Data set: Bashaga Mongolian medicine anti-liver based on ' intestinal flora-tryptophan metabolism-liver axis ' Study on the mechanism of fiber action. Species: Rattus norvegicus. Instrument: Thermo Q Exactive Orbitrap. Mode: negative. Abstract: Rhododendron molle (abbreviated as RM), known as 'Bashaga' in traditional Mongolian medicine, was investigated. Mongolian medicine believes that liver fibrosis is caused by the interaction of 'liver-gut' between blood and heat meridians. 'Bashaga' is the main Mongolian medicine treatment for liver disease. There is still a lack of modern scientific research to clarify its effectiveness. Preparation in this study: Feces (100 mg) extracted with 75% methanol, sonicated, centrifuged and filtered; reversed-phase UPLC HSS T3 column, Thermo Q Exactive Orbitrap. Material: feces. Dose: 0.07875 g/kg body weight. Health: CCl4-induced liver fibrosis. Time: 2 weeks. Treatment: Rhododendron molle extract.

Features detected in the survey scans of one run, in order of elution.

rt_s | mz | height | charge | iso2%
306 | 361.239 | 1.2e5 | - | -
306 | 443.280 | 1.1e5 | - | -
306 | 188.894 | 1.0e5 | - | -
306 | 210.949 | 5.9e4 | - | -
306 | 215.880 | 5.7e4 | - | -
306 | 339.217 | 5.2e4 | - | -
308 | 385.238 | 4.0e5 | - | -
308 | 299.082 | 2.5e5 | - | -
308 | 479.338 | 2.1e5 | - | -
308 | 307.119 | 1.6e5 | - | -
308 | 431.244 | 1.5e5 | 1 | -
308 | 537.379 | 1.5e5 | - | -
308 | 498.250 | 1.3e5 | - | -
308 | 570.318 | 1.3e5 | - | -
308 | 309.127 | 1.1e5 | 2 | -
308 | 492.341 | 1.0e5 | - | -
308 | 545.314 | 9.8e4 | - | -
308 | 255.822 | 9.5e4 | - | -
308 | 376.216 | 9.1e4 | - | -
308 | 307.192 | 9.0e4 | - | -
308 | 636.246 | 7.9e4 | - | -
308 | 661.488 | 5.8e4 | - | -
308 | 617.241 | 5.5e4 | - | -
308 | 525.379 | 4.7e4 | - | -
308 | 472.245 | 4.5e4 | - | -
311 | 209.085 | 2.8e5 | - | -
311 | 449.185 | 2.3e5 | - | -
311 | 272.056 | 2.1e5 | - | -
311 | 225.055 | 2.1e5 | - | -
311 | 222.829 | 1.2e5 | - | -
311 | 529.320 | 7.3e4 | - | -
311 | 207.930 | 6.5e4 | - | -
311 | 494.357 | 4.2e4 | - | -
313 | 526.321 | 5.2e5 | - | -
313 | 209.948 | 3.1e5 | - | -
313 | 327.181 | 2.6e5 | - | -
313 | 385.205 | 1.6e5 | - | -
313 | 315.109 | 1.5e5 | 2 | -
313 | 395.153 | 1.4e5 | - | -
313 | 224.871 | 1.3e5 | - | -
313 | 543.263 | 9.3e4 | - | -
313 | 315.127 | 8.0e4 | - | -
313 | 242.943 | 7.5e4 | - | -
313 | 213.882 | 5.8e4 | - | -
315 | 195.905 | 5.3e5 | - | -
315 | 541.315 | 5.0e5 | 1 | -
315 | 212.884 | 1.8e5 | - | -
315 | 619.256 | 1.6e5 | - | -
315 | 603.285 | 1.6e5 | - | -
315 | 483.206 | 1.5e5 | - | -
315 | 161.875 | 1.0e5 | - | -
315 | 524.305 | 9.5e4 | - | -
315 | 549.220 | 9.4e4 | - | -
315 | 481.281 | 9.1e4 | - | -
315 | 120.898 | 9.0e4 | - | -
315 | 224.826 | 8.2e4 | - | -
315 | 103.919 | 8.1e4 | - | -
315 | 357.265 | 7.6e4 | - | -
315 | 502.288 | 7.2e4 | - | -
315 | 166.891 | 6.5e4 | - | -
315 | 507.277 | 6.3e4 | - | -
315 | 149.912 | 6.0e4 | - | -
315 | 510.352 | 5.1e4 | - | -
317 | 591.318 | 4.1e5 | - | -
317 | 435.275 | 3.7e5 | 1 | -
317 | 186.897 | 3.5e5 | - | -
317 | 357.174 | 2.9e5 | 1 | -
317 | 204.956 | 2.0e5 | - | -
317 | 158.977 | 1.6e5 | - | -
317 | 289.069 | 1.2e5 | - | -
317 | 469.226 | 1.2e5 | - | -
317 | 563.268 | 8.0e4 | - | -
317 | 146.922 | 5.5e4 | - | -
317 | 362.875 | 5.2e4 | - | -
319 | 302.067 | 4.8e5 | - | -
319 | 475.307 | 4.6e5 | 1 | -
319 | 521.258 | 4.4e5 | 1 | -
319 | 225.926 | 3.5e5 | - | -
319 | 495.296 | 2.9e5 | - | -
319 | 208.936 | 2.4e5 | - | -
319 | 651.411 | 2.1e5 | - | -
319 | 285.126 | 1.8e5 | - | -
319 | 320.886 | 9.6e4 | - | -
319 | 469.296 | 9.2e4 | - | -
319 | 188.861 | 9.0e4 | - | -
319 | 177.091 | 7.7e4 | - | -
319 | 239.903 | 6.3e4 | - | -
319 | 571.349 | 4.3e4 | - | -
321 | 572.320 | 4.4e5 | 1 | -
321 | 498.290 | 3.5e5 | - | -
321 | 255.160 | 3.2e5 | - | -
321 | 251.092 | 3.2e5 | - | -
321 | 317.066 | 3.0e5 | - | -
321 | 243.160 | 2.4e5 | - | -
321 | 623.206 | 2.0e5 | - | -
321 | 621.210 | 1.9e5 | - | -
321 | 179.107 | 1.5e5 | - | -
321 | 625.204 | 1.4e5 | - | -
321 | 617.301 | 1.4e5 | - | -
321 | 583.290 | 1.2e5 | - | -
321 | 615.212 | 1.1e5 | - | -
321 | 383.223 | 9.2e4 | - | -
321 | 633.272 | 7.9e4 | - | -
321 | 631.279 | 7.6e4 | - | -
321 | 543.298 | 6.2e4 | - | -
321 | 181.916 | 4.9e4 | - | -
323 | 373.169 | 1.2e5 | - | -
323 | 798.560 | 5.4e4 | - | -
326 | 457.296 | 3.8e5 | 1 | -
326 | 650.381 | 1.3e5 | - | -
326 | 402.312 | 9.2e4 | - | -
326 | 549.252 | 7.4e4 | - | -
328 | 503.232 | 2.3e5 | - | -
328 | 473.252 | 2.3e5 | 1 | -
328 | 484.339 | 1.3e5 | - | -
328 | 441.241 | 1.2e5 | - | -
328 | 551.194 | 7.1e4 | - | -
328 | 111.019 | 3.8e4 | - | -
330 | 349.202 | 4.5e5 | - | -
330 | 468.260 | 1.9e5 | 1 | -
330 | 554.123 | 1.7e5 | 1 | -
330 | 527.149 | 1.5e5 | - | -
330 | 351.184 | 1.5e5 | - | -
330 | 525.289 | 1.3e5 | - | -
330 | 433.296 | 1.1e5 | - | -
330 | 383.208 | 9.7e4 | - | -
330 | 528.318 | 9.4e4 | - | -
330 | 134.874 | 7.9e4 | - | -
330 | 480.341 | 6.9e4 | - | -
330 | 509.257 | 4.7e4 | - | -
330 | 138.859 | 4.4e4 | - | -
332 | 191.945 | 5.1e5 | - | -
332 | 176.961 | 5.0e5 | - | -
332 | 553.284 | 3.3e5 | - | -
332 | 533.348 | 3.1e5 | 1 | -
332 | 544.177 | 3.0e5 | 1 | 25
332 | 391.155 | 2.7e5 | - | -
332 | 659.318 | 2.7e5 | - | -
332 | 523.273 | 2.2e5 | - | -
332 | 552.127 | 2.0e5 | - | -
332 | 571.195 | 1.9e5 | - | -
332 | 259.191 | 1.6e5 | - | -
332 | 126.880 | 1.4e5 | - | -
332 | 471.262 | 1.3e5 | - | -
332 | 477.359 | 1.1e5 | - | -
332 | 519.154 | 1.1e5 | - | -
332 | 308.119 | 1.1e5 | - | -
332 | 119.946 | 1.1e5 | - | -
332 | 433.223 | 8.8e4 | - | -
332 | 446.299 | 8.3e4 | - | -
332 | 483.332 | 7.9e4 | - | -
332 | 166.832 | 7.2e4 | - | -
332 | 720.416 | 6.8e4 | - | -
332 | 178.948 | 5.2e4 | - | -
332 | 409.205 | 4.6e4 | - | -
334 | 423.275 | 1.2e5 | - | -
334 | 379.249 | 9.5e4 | - | -
334 | 480.272 | 9.2e4 | - | -
334 | 582.213 | 7.9e4 | - | -
334 | 618.304 | 6.3e4 | - | -
336 | 447.312 | 4.5e5 | 1 | -
336 | 879.634 | 2.5e5 | - | -
336 | 419.244 | 1.8e5 | - | -
336 | 325.202 | 1.7e5 | - | -
336 | 564.318 | 1.5e5 | - | -
336 | 556.350 | 1.3e5 | - | -
336 | 535.364 | 1.1e5 | - | -
336 | 570.364 | 9.9e4 | - | -
336 | 423.205 | 9.0e4 | - | -
336 | 136.871 | 8.6e4 | - | -
336 | 167.931 | 8.0e4 | - | -
336 | 450.294 | 5.3e4 | - | -
336 | 105.959 | 4.2e4 | - | -
338 | 427.261 | 4.4e5 | - | -
338 | 897.530 | 4.4e5 | 1 | -
338 | 437.265 | 4.3e5 | - | -
338 | 491.211 | 3.7e5 | - | -
338 | 493.353 | 3.6e5 | 1 | -
338 | 719.413 | 3.6e5 | - | -
338 | 491.338 | 3.5e5 | - | -
338 | 461.292 | 3.5e5 | - | -
338 | 935.516 | 3.4e5 | 1 | -
338 | 363.194 | 3.3e5 | - | -
338 | 541.284 | 3.3e5 | - | -
338 | 445.296 | 3.1e5 | - | -
338 | 545.210 | 3.0e5 | - | -
338 | 513.288 | 2.6e5 | - | -
338 | 511.327 | 2.5e5 | - | -
338 | 851.550 | 2.5e5 | - | -
338 | 421.190 | 2.3e5 | - | -
338 | 555.298 | 2.3e5 | - | -
338 | 951.490 | 2.2e5 | - | -
338 | 545.279 | 2.2e5 | - | -
338 | 594.307 | 2.2e5 | - | -
338 | 589.230 | 2.2e5 | - | -
338 | 397.169 | 2.1e5 | - | -
338 | 552.271 | 2.1e5 | - | -
338 | 401.200 | 2.0e5 | - | -
338 | 337.205 | 2.0e5 | - | -
338 | 529.283 | 2.0e5 | - | -
